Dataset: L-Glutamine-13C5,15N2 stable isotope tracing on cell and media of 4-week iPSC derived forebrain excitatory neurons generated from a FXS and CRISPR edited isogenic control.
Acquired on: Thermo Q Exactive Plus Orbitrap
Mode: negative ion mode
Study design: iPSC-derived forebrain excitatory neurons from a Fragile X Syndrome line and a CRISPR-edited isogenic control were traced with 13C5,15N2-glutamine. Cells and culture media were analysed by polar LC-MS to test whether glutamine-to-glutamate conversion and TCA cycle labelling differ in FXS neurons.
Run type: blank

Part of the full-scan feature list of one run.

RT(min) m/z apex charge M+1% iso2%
2.35 242.176 4.3e5 1 15 -
2.37 172.957 1.6e5 - - -
2.37 253.072 7.4e4 - - -
2.37 228.932 6.5e4 - - -
2.39 415.140 2.5e5 1 25 4
2.41 185.027 3.9e5 1 11 -
2.41 207.012 1.4e5 - - -
2.41 162.959 1.1e5 - - -
2.42 394.144 7.2e4 1 17 -
2.44 129.091 3.8e5 - - -
2.44 213.963 3.7e5 - - -
2.44 447.130 1.1e5 1 26 -
2.46 129.055 4.9e5 - - -
2.46 463.203 2.6e5 1 21 -
2.46 182.045 2.3e5 - - -
2.46 163.039 1.3e5 - - -
2.46 248.582 1.1e5 2 30 -
2.46 215.092 9.8e4 - - -
2.46 490.143 8.4e4 - - -
2.46 285.126 8.2e4 1 26 -
2.46 149.060 6.6e4 - - -
2.46 138.055 6.6e4 - - -
2.46 127.075 6.1e4 - - -
2.47 262.579 1.8e5 2 23 -
2.47 626.240 1.4e5 1 34 -
2.47 300.182 8.8e4 - - -
2.47 517.160 7.6e4 - - -
2.49 464.186 5.9e5 1 25 4
2.49 593.173 3.1e5 - - -
2.49 174.055 2.9e5 - - -
2.49 162.893 2.8e5 - - -
2.49 160.896 2.8e5 - - -
2.49 231.589 2.6e5 - - -
2.49 190.050 2.2e5 - - -
2.49 120.900 2.1e5 - - -
2.49 196.097 1.9e5 - - -
2.49 386.209 1.8e5 1 19 -
2.49 289.119 1.6e5 - - -
2.49 498.171 1.4e5 1 29 -
2.49 158.027 1.4e5 - - -
